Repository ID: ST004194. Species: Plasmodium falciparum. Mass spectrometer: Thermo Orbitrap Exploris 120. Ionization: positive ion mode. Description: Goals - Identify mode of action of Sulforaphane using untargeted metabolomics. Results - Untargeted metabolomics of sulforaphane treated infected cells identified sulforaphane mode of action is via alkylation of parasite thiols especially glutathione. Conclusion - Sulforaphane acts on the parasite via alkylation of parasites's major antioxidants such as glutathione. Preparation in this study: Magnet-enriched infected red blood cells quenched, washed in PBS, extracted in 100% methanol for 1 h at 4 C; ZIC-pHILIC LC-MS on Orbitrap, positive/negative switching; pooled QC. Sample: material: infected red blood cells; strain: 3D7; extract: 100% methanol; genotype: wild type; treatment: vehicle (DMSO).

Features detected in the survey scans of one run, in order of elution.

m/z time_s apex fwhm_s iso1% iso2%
330.073 704 3.3e5 29 - -
229.182 704 2.9e5 7 - -
176.128 704 2.6e5 59 - -
428.276 705 2.7e5 29 - -
340.249 706 4.5e5 6 - -
309.129 706 3.8e5 18 - -
233.101 707 1.2e6 13 - -
231.104 707 7.3e5 12 - -
233.105 707 2.9e5 6 - -
231.085 707 2.9e5 12 - -
724.570 708 1.9e6 24 37 -
145.097 708 4.1e5 65 - -
372.117 708 3.8e5 8 - -
292.114 708 3.3e5 6 - -
231.112 708 3.2e5 10 - -
369.225 708 2.8e5 26 - -
333.151 708 2.6e5 38 - -
687.201 708 2.6e5 69 - -
91.095 708 2.3e5 37 - -
231.105 709 1.1e6 15 - -
191.066 709 9.6e5 12 - -
413.289 709 9.2e5 25 - -
432.307 709 8.9e5 26 - -
185.116 709 6.7e5 17 - -
340.272 709 6.5e5 16 40 -
679.550 709 4.6e5 45 - -
616.177 709 4.6e5 24 - -
213.048 709 4.3e5 10 - -
394.099 709 3.2e5 8 - -
383.218 709 3.2e5 17 - -
347.167 709 2.9e5 13 - -
349.265 710 1.4e6 53 - -
231.107 710 5.3e5 10 - -
760.424 710 3.5e5 10 - -
227.168 710 3.5e5 50 - -
453.370 710 3.4e5 60 - -
229.182 710 3.1e5 40 - -
794.270 710 3.1e5 6 - -
342.265 710 3.0e5 41 - -
475.873 710 2.6e5 22 - -
424.065 711 4.7e5 9 - -
245.186 711 4.0e5 40 - -
429.112 711 3.9e5 12 - -
353.114 711 3.7e5 12 - -
205.082 711 3.3e5 22 - -
283.045 712 1.3e6 9 - -
235.092 712 7.1e5 12 - -
410.769 712 4.0e5 11 51 -
341.218 712 3.4e5 19 - -
257.153 712 2.9e5 27 - -
146.165 712 2.6e5 21 - -
617.180 712 2.4e5 21 - -
74.096 713 2.0e6 54 - -
499.405 713 8.3e5 28 - -
272.233 713 5.6e5 26 - -
446.047 713 4.2e5 11 - -
495.259 713 4.2e5 13 - -
472.357 713 2.8e5 32 - -
243.170 713 2.4e5 41 - -
164.008 714 8.1e5 15 - -
213.095 714 3.1e5 6 - -
423.183 714 2.9e5 15 - -
305.027 715 9.9e5 11 - -
349.766 715 5.5e5 47 - -
468.029 715 3.1e5 10 - -
446.323 715 2.4e5 36 - -
453.327 716 7.4e5 59 - -
275.171 716 4.0e5 11 - -
341.764 717 1.3e6 50 - -
453.364 717 9.0e5 51 27 -
340.273 717 7.4e5 21 - -
327.009 717 6.6e5 13 - -
212.102 717 4.5e5 19 - -
227.183 717 4.0e5 44 - -
542.221 717 4.0e5 14 - -
236.073 717 3.8e5 10 - -
348.991 717 3.8e5 10 - -
319.161 717 2.5e5 11 - -
475.203 717 2.4e5 9 - -
433.310 717 2.4e5 25 - -
319.072 718 1.5e6 12 - -
445.165 718 1.4e6 7 14 -
185.990 718 7.5e5 12 - -
76.039 718 6.0e5 15 - -
303.178 718 5.0e5 11 - -
207.972 718 4.9e5 8 - -
400.244 718 3.4e5 58 - -
810.600 718 2.7e5 17 - -
352.701 718 2.7e5 14 - -
252.131 719 8.3e5 12 - -
250.093 719 5.6e5 9 - -
409.173 719 5.1e5 5 - -
417.138 719 4.7e5 16 - -
178.059 719 2.8e5 13 - -
128.953 719 2.5e5 7 - -
783.572 719 2.3e5 10 - -
198.085 720 2.6e6 7 8 -
521.163 720 1.9e6 7 20 13
122.081 720 1.3e6 15 - -
610.233 720 8.9e5 7 28 -
130.159 720 6.7e5 54 - -
250.051 720 5.5e5 9 - -
333.169 720 4.1e5 11 - -
732.251 720 3.1e5 4 - -
310.075 720 2.5e6 8 8 8
597.161 720 5.5e5 5 - -
72.044 720 4.3e5 61 - -
621.383 720 3.4e5 19 - -
158.165 720 2.9e5 33 - -
299.220 720 2.4e5 15 - -
395.215 721 1.6e6 21 25 -
89.071 721 1.3e6 63 - -
77.944 721 5.0e5 22 - -
341.054 721 3.7e5 11 - -
387.191 721 2.9e5 11 - -
164.930 721 2.9e5 5 - -
713.339 721 2.7e5 3 - -
305.949 721 2.6e5 5 - -
502.251 722 1.9e6 9 24 -
389.132 722 7.0e5 12 - -
265.886 722 6.5e5 50 - -
283.967 722 3.3e5 5 - -
348.773 722 2.6e5 28 - -
227.677 723 9.0e5 49 - -
418.291 723 7.9e5 24 - -
285.743 723 4.7e5 16 - -
212.090 723 3.7e5 12 - -
319.272 723 3.0e5 11 - -
113.071 723 2.9e5 19 - -
88.039 724 3.3e5 12 - -
180.105 724 2.6e5 22 - -
278.081 724 2.4e5 12 - -
83.060 725 2.6e5 31 - -
270.083 726 1.0e6 14 - -
453.361 726 6.4e5 61 - -
318.202 726 5.9e5 12 - -
348.257 726 3.4e5 28 45 -
453.316 726 3.1e5 17 - -
340.242 726 2.9e5 5 - -
248.088 726 2.8e5 12 - -
277.199 726 2.7e5 64 - -
343.307 726 2.3e5 15 - -
118.061 727 2.9e5 13 - -
460.825 728 3.0e5 8 - -
324.059 729 7.7e5 12 - -
438.842 729 3.6e5 8 - -
309.095 729 2.5e5 15 - -
436.879 730 4.0e5 9 - -
276.728 730 3.2e5 23 - -
482.806 730 2.9e5 6 - -
882.298 730 2.8e5 7 - -
296.029 730 2.6e5 9 - -
146.980 730 8.4e5 57 - -
350.049 730 3.5e5 9 - -
528.188 730 2.3e5 14 - -
508.003 731 2.0e6 13 12 -
276.196 731 1.2e6 56 - -
240.925 731 8.2e5 14 - -
262.140 731 7.5e5 12 - -
340.247 731 5.4e5 26 35 -
338.902 731 4.8e5 11 - -
654.815 731 3.0e5 11 - -
340.750 731 2.7e5 6 - -
556.838 733 5.1e5 9 - -
340.273 733 4.6e5 15 - -
136.062 733 2.9e5 23 - -
390.042 733 2.3e5 12 - -
144.982 734 1.9e6 60 - -
360.884 734 7.8e5 12 - -
458.861 734 7.3e5 13 - -
348.140 734 6.0e5 10 - -
578.820 734 5.2e5 9 - -
676.797 734 3.9e5 7 - -
529.985 734 3.4e5 13 - -
760.758 734 2.8e5 5 - -
480.843 735 1.1e6 8 - -
698.779 736 3.9e5 7 - -
744.083 737 2.3e6 15 27 6
142.948 737 2.1e6 11 - -
382.866 737 1.8e6 10 - -
464.335 737 1.5e6 24 61 -
600.802 737 9.1e5 8 - -
298.097 737 5.8e5 4 - -
720.761 737 3.8e5 7 - -
234.145 737 3.8e5 15 - -
742.743 737 3.3e5 8 - -
395.215 738 2.2e6 10 16 -
502.825 738 9.2e5 6 - -
622.784 738 7.3e5 6 - -
372.545 738 6.0e5 14 - -
621.384 738 4.6e5 12 36 -
404.848 739 7.0e5 6 - -
524.807 739 3.9e5 6 - -
304.162 739 3.5e5 19 - -
644.766 739 3.0e5 4 - -
157.080 739 2.8e5 10 - -
128.953 740 2.1e6 4 - -
306.871 740 1.0e6 7 - -
284.889 740 9.9e5 8 - -
284.172 740 6.8e5 8 - -
448.812 740 2.8e5 5 - -
546.788 740 2.7e5 5 - -
453.316 740 2.4e5 28 - -
426.830 741 4.0e5 7 - -
328.853 741 3.5e5 9 - -
164.930 741 1.4e6 17 - -
704.503 741 4.2e5 93 - -
412.835 741 2.5e5 8 - -
405.200 741 2.3e5 10 - -
766.065 742 2.8e5 10 - -
186.912 743 1.6e6 17 - -
266.897 743 1.0e6 17 - -
635.399 743 4.7e5 89 - -
204.922 743 3.1e5 15 - -
276.155 743 2.4e5 15 - -
544.824 743 2.4e5 12 - -
589.044 744 3.6e5 12 - -
460.841 744 3.3e5 17 - -
226.904 745 1.3e6 20 - -
77.944 745 1.3e6 59 - -
78.056 745 5.0e5 88 - -
332.869 745 4.5e5 16 - -
482.823 745 3.7e5 9 - -
584.089 745 3.3e5 13 - -
611.026 745 2.3e5 11 - -
204.134 746 2.7e5 15 - -
405.010 746 2.6e5 11 - -
475.827 749 6.0e5 41 - -
280.188 750 5.2e5 15 - -
363.245 752 2.8e5 15 - -
475.344 754 2.9e5 44 - -
404.233 756 1.9e6 68 43 -
374.156 756 1.3e6 13 19 -
279.686 757 1.3e6 20 - -
475.348 761 3.6e5 40 - -
424.250 761 3.0e5 63 - -
405.236 761 2.3e5 59 - -
833.785 762 2.5e5 9 - -
128.950 762 2.7e5 14 - -
307.083 764 5.1e5 13 31 -
723.069 765 2.7e5 12 - -
948.768 765 2.6e5 9 - -
613.159 766 2.0e6 14 22 -
701.087 767 2.7e5 10 - -
635.141 768 4.6e5 12 32 -
479.197 768 2.9e5 41 - -
764.740 768 2.3e5 28 - -
658.775 769 5.3e5 37 - -
760.794 769 3.7e5 38 - -
420.867 769 3.2e5 32 - -
842.803 769 2.8e5 25 - -
657.124 769 2.6e5 14 37 -
486.839 770 1.8e6 34 - -
208.938 770 1.8e6 35 - -
250.161 770 8.0e5 65 - -
130.958 770 2.8e5 27 - -
552.811 771 1.7e6 32 - -
252.928 771 1.6e6 34 - -
716.830 771 1.1e6 35 12 -
676.812 771 9.9e5 33 - -
610.866 771 5.1e5 33 - -
592.804 771 5.0e5 35 - -
475.303 771 3.3e5 82 - -
928.758 771 3.2e5 26 - -
811.803 771 3.1e5 25 - -
538.163 771 2.5e5 86 - -
526.883 772 1.6e6 33 8 6
570.847 772 1.4e6 35 - -
508.847 772 1.3e6 34 - -
968.777 772 5.4e5 32 25 -
217.104 772 3.2e5 64 - -
212.936 772 2.6e5 34 - -
486.865 772 2.0e6 33 - -
113.107 772 1.4e6 35 7 -
296.918 772 1.3e6 36 - -
464.883 772 1.3e6 36 - -
632.848 772 1.3e6 34 - -
592.829 772 9.8e5 33 - -
822.794 772 6.7e5 39 22 -
636.793 772 6.3e5 36 - -
426.716 772 6.3e5 50 37 -
694.848 772 5.7e5 32 - -
990.759 772 3.1e5 37 - -
276.915 772 3.0e5 34 - -
864.785 772 2.7e5 35 - -
548.865 773 1.3e6 32 - -
380.901 773 9.3e5 34 - -
800.812 773 8.9e5 34 16 -
698.794 773 7.8e5 33 - -
738.812 773 6.8e5 31 - -
212.033 773 5.2e5 37 - -
782.776 773 4.3e5 31 - -
720.775 773 3.2e5 34 - -
398.885 773 3.1e5 37 - -
275.914 774 4.4e5 33 - -
778.831 774 3.5e5 31 - -
804.758 774 3.1e5 32 - -
727.821 774 2.5e5 28 - -
243.144 775 1.2e6 15 15 -
654.830 775 1.2e6 33 - -
415.725 775 1.1e6 52 - -
614.811 775 7.9e5 36 - -
884.795 775 7.1e5 38 - -
236.922 775 3.3e5 41 - -
665.820 775 2.4e5 7 - -
358.893 776 1.1e6 32 - -
530.829 776 9.5e5 34 - -
235.921 776 5.9e5 33 - -
723.476 776 4.0e5 48 - -
358.919 776 2.4e5 30 - -
426.215 777 1.4e6 50 - -
484.277 777 8.0e5 16 - -
314.903 777 6.8e5 35 - -
468.206 777 6.0e5 48 45 -
332.057 777 4.1e5 37 - -
274.936 779 2.5e5 27 - -
780.803 779 2.4e5 38 - -
906.776 780 5.7e5 41 - -
410.234 782 6.9e5 78 - -
895.785 782 2.7e5 45 - -
180.105 782 2.4e5 17 - -
423.247 784 1.3e6 73 - -
203.053 784 4.6e5 14 - -
475.308 786 3.6e5 34 - -
261.131 786 2.8e5 63 - -
475.346 787 3.2e5 16 - -
937.776 788 2.4e5 26 - -
373.734 789 1.2e6 68 - -
853.794 791 3.2e5 49 - -
118.086 793 1.6e6 32 - -
475.348 793 3.1e5 16 - -
74.096 798 1.8e6 40 5 -
321.700 799 1.4e6 27 - -
113.107 799 7.4e5 90 - -
95.060 799 5.9e5 174 - -
352.254 801 2.1e6 42 - -
304.162 801 5.2e5 13 - -
340.249 801 2.4e5 8 - -
115.123 801 2.4e5 46 - -
166.089 803 2.1e6 34 - -
322.202 803 5.4e5 21 - -
77.944 804 1.1e6 37 - -
180.105 805 2.4e5 10 - -
352.755 806 4.1e5 31 - -
464.836 810 8.1e5 41 - -
340.243 811 3.0e5 38 - -
636.402 812 2.5e5 17 - -
227.169 813 2.6e5 11 - -
276.196 814 9.8e5 61 - -
209.165 814 5.5e5 76 - -
340.246 814 6.0e5 21 46 -
227.168 814 3.8e5 44 - -
188.116 815 7.1e5 10 - -
375.224 815 2.7e5 10 - -
497.337 817 2.6e5 59 - -
266.897 820 4.1e5 20 - -
360.256 821 4.5e5 60 - -
226.904 821 4.3e5 21 - -
227.183 821 4.2e5 62 - -
456.353 822 4.4e5 77 - -
75.502 823 2.1e6 24 - -
402.268 823 8.8e5 79 - -
227.169 823 3.3e5 9 - -
340.747 823 3.2e5 22 - -
331.254 823 2.9e5 16 - -
341.764 824 1.7e6 55 - -
627.433 824 4.1e5 64 - -
276.728 824 3.3e5 52 - -
453.316 824 2.4e5 13 - -
340.246 826 7.3e5 16 - -
100.112 826 6.1e5 84 - -
356.076 826 4.0e5 11 - -
130.159 826 3.7e5 42 - -
465.337 826 3.2e5 4 - -
270.885 826 3.1e5 16 - -
227.182 826 2.6e5 64 - -
679.542 826 2.4e5 24 - -
112.087 827 7.1e5 176 - -
102.128 827 4.8e5 36 - -
310.878 827 3.3e5 14 - -
342.265 827 2.4e5 26 - -
227.677 829 9.3e5 54 - -
462.851 829 4.5e5 50 - -
621.384 829 4.2e5 39 - -
778.062 831 5.5e5 7 - -
856.168 831 3.4e5 17 - -
716.391 831 2.6e5 6 - -
713.892 832 5.0e5 3 - -
284.879 832 2.5e5 12 - -
708.387 833 3.1e5 15 - -
715.310 833 3.1e5 10 - -
612.695 833 3.0e5 16 - -
713.559 834 1.2e6 18 - -
715.060 834 1.1e6 18 - -
857.169 834 7.9e5 6 - -
204.913 834 4.6e5 16 - -
659.979 834 4.5e5 15 - -
713.976 834 4.5e5 5 - -
713.225 834 4.2e5 10 - -
398.827 834 3.4e5 22 - -
